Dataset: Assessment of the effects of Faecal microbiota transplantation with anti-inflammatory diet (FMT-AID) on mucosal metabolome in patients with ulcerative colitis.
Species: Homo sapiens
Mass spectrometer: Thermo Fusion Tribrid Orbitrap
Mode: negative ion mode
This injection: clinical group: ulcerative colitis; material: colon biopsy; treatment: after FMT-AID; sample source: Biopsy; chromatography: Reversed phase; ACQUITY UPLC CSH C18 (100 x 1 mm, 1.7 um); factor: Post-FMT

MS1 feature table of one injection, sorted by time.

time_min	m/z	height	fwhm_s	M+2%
0.16	329.839	1.3e4	19	-
0.22	116.931	1.3e4	12	-
0.22	238.870	1.2e4	23	-
0.22	112.988	1.2e4	14	-
0.22	446.906	1.2e4	14	-
0.31	322.905	1.5e4	21	-
0.34	292.909	1.2e4	23	-
0.37	116.931	1.5e4	9	-
0.40	136.863	1.2e5	9	-
0.40	91.005	2.2e4	28	-
0.40	244.888	1.4e4	14	-
0.40	96.962	1.2e4	9	-
0.40	94.925	1.2e4	14	-
0.42	255.822	2.0e5	28	-
0.42	257.819	1.7e5	28	-
0.42	259.816	5.7e4	26	-
0.42	197.808	4.5e4	16	-
0.42	209.834	4.4e4	30	-
0.42	199.805	2.6e4	16	-
0.45	205.840	1.5e5	30	-
0.45	207.837	1.4e5	30	-
0.45	315.834	4.8e4	30	-
0.48	164.927	2.2e5	7	-
0.48	164.935	2.1e5	7	-
0.48	173.926	2.1e5	7	-
0.48	129.936	1.7e5	7	-
0.48	150.947	1.6e5	10	-
0.48	191.946	1.4e5	7	-
0.48	232.923	8.5e4	9	-
0.48	204.967	6.7e4	7	-
0.48	170.833	6.5e4	5	-
0.48	365.885	5.7e4	7	-
0.48	248.900	4.6e4	14	-
0.48	246.887	4.5e4	5	-
0.48	168.836	4.2e4	5	-
0.48	333.895	1.6e4	14	-
0.48	213.873	1.4e4	24	-
0.51	146.961	2.2e5	9	-
0.51	100.934	1.6e5	7	-
0.51	424.912	1.1e5	7	-
0.51	102.989	1.1e5	7	-
0.51	264.928	1.1e5	9	-
0.51	178.949	9.3e4	9	-
0.51	132.923	7.9e4	7	-
0.51	116.921	6.6e4	7	-
0.51	454.929	5.2e4	11	-
0.51	164.947	4.6e4	7	-
0.54	326.905	1.8e5	7	-
0.54	173.007	9.4e4	7	-
0.54	238.932	6.1e4	10	-
0.57	142.996	1.8e5	9	-
0.60	213.086	1.2e5	9	-
0.63	309.080	1.6e5	5	-
0.63	393.042	1.3e5	5	-
0.63	145.098	1.0e5	9	-
0.63	612.980	5.0e4	7	-
0.69	237.092	2.5e5	8	-
0.69	300.082	2.3e5	5	-
0.69	302.101	1.6e5	8	-
0.69	119.034	1.3e5	10	-
0.69	143.035	1.1e5	17	-
0.69	130.051	1.0e5	12	-
0.69	125.004	1.0e5	7	-
0.69	239.017	8.1e4	8	-
0.72	124.010	2.6e5	6	-
0.72	147.043	2.4e5	6	-
0.72	251.989	2.4e5	12	-
0.72	133.012	2.4e5	6	-
0.72	323.048	2.0e5	5	-
0.72	230.069	1.6e5	6	-
0.72	133.027	1.5e5	6	-
0.72	124.010	1.4e5	8	-
0.72	189.052	1.4e5	8	-
0.72	173.467	1.3e5	24	-
0.75	157.016	2.5e5	8	-
0.75	351.049	2.5e5	6	-
0.75	103.024	2.4e5	6	-
0.75	276.054	2.3e5	6	-
0.75	201.023	2.2e5	8	-
0.75	188.023	2.1e5	6	-
0.75	286.042	2.0e5	6	-
0.75	129.021	2.0e5	6	-
0.75	348.060	1.7e5	6	-
0.75	113.024	1.6e5	12	-
0.75	161.024	1.4e5	8	-
0.75	145.032	1.4e5	8	-
0.75	149.030	1.3e5	6	-
0.75	202.025	1.1e5	8	-
0.75	190.998	1.1e5	6	-
0.75	246.032	8.9e4	6	-
0.75	334.094	8.2e4	10	-
0.77	455.103	2.3e5	6	-
0.77	533.107	1.8e5	6	-
0.77	353.121	1.8e5	6	-
0.77	101.024	1.8e5	22	-
0.77	221.047	1.7e5	6	-
0.77	274.141	1.0e5	10	-
0.77	159.939	9.7e4	12	-
0.77	101.005	6.4e4	10	-
0.80	166.973	2.6e5	6	-
0.80	161.026	2.6e5	6	-
0.80	160.061	2.5e5	5	-
0.80	247.094	2.5e5	5	-
0.80	220.083	2.4e5	6	-
0.80	261.073	2.3e5	12	-
0.80	290.100	2.2e5	10	-
0.80	119.035	2.2e5	8	-
0.80	253.991	1.8e5	6	-
0.80	117.000	1.7e5	10	-
0.80	205.032	1.7e5	8	-
0.80	254.987	1.6e5	6	-
0.80	185.057	1.3e5	8	-
0.80	163.005	1.0e5	10	-
0.80	337.056	1.0e5	6	-
0.80	89.005	8.3e4	8	-
0.80	281.979	5.6e4	16	-
0.82	221.984	2.4e5	10	-
0.82	149.045	2.3e5	9	-
0.82	266.005	1.9e5	10	-
0.82	230.007	1.8e5	17	-
0.82	285.019	1.7e5	10	-
0.82	327.010	1.4e5	7	-
0.82	217.016	1.4e5	7	-
0.82	280.036	1.3e5	9	-
0.82	320.110	1.2e5	7	-
0.82	247.057	1.1e5	10	-
0.82	258.076	1.1e5	10	-
0.82	243.966	1.0e5	10	-
0.82	429.059	9.7e4	7	-
0.82	122.966	7.9e4	7	-
0.82	272.066	6.6e4	7	-
0.82	219.015	5.5e4	14	-
0.85	258.057	2.5e5	7	-
0.85	384.038	1.8e5	10	-
0.85	161.063	1.4e5	9	-
0.85	223.046	7.0e4	9	-
0.85	139.980	5.5e4	10	-
0.85	331.126	5.5e4	10	-
0.85	145.014	5.3e4	19	-
0.88	365.050	1.9e5	14	-
0.88	111.009	1.9e5	18	-
0.88	537.064	1.7e5	7	-
0.88	134.047	1.7e5	9	-
0.88	301.045	1.6e5	7	-
0.88	258.039	1.5e5	18	-
0.88	534.135	1.5e5	7	-
0.88	336.062	1.4e5	9	-
0.88	98.974	9.5e4	34	-
0.88	243.009	8.8e4	12	-
0.88	303.049	8.7e4	9	-
0.88	392.061	8.1e4	7	-
0.88	364.986	7.9e4	18	-
0.88	216.919	7.8e4	51	-
0.88	527.103	7.7e4	12	-
0.88	314.994	7.0e4	12	-
0.88	394.955	6.9e4	9	-
0.88	396.115	6.8e4	7	-
0.88	400.042	6.8e4	7	-
0.88	136.863	4.9e4	16	-
0.88	186.866	4.8e4	35	-
0.88	239.035	4.1e4	11	-
0.91	419.069	1.7e5	11	-
0.91	342.071	1.1e5	14	-
0.91	500.127	1.1e5	12	-
0.91	346.073	1.0e5	14	-
0.91	398.887	9.9e4	18	-
0.91	232.903	9.9e4	12	-
0.91	428.058	8.4e4	18	-
0.91	220.943	7.5e4	11	-
0.91	272.054	7.3e4	16	-
0.91	330.880	7.2e4	16	-
0.91	361.018	6.6e4	14	-
0.91	462.963	6.4e4	20	-
0.91	170.902	6.0e4	11	-
0.91	248.979	4.5e4	30	-
0.91	357.012	3.8e4	9	-
0.91	428.857	3.6e4	16	-
0.94	383.047	1.6e5	11	-
0.94	208.986	1.1e5	11	-
0.94	336.888	8.3e4	34	-
0.94	427.054	4.4e4	18	-
0.94	318.095	4.4e4	12	-
0.94	639.013	4.1e4	30	-
0.94	478.098	3.9e4	16	-
0.94	268.871	3.8e4	34	-
0.97	194.938	2.6e5	32	-
0.97	116.072	1.7e5	9	-
0.97	99.009	1.7e5	16	-
0.97	304.115	1.5e5	11	-
0.97	259.015	1.2e5	21	-
0.97	187.109	9.7e4	9	-
0.97	245.007	8.2e4	14	-
0.97	184.002	7.7e4	21	-
0.97	326.066	7.0e4	23	-
0.97	178.940	6.9e4	23	-
0.97	85.029	6.9e4	19	-
0.97	222.842	6.3e4	39	-
0.97	211.001	6.3e4	46	-
0.97	402.093	5.6e4	7	-
0.97	177.040	5.6e4	18	-
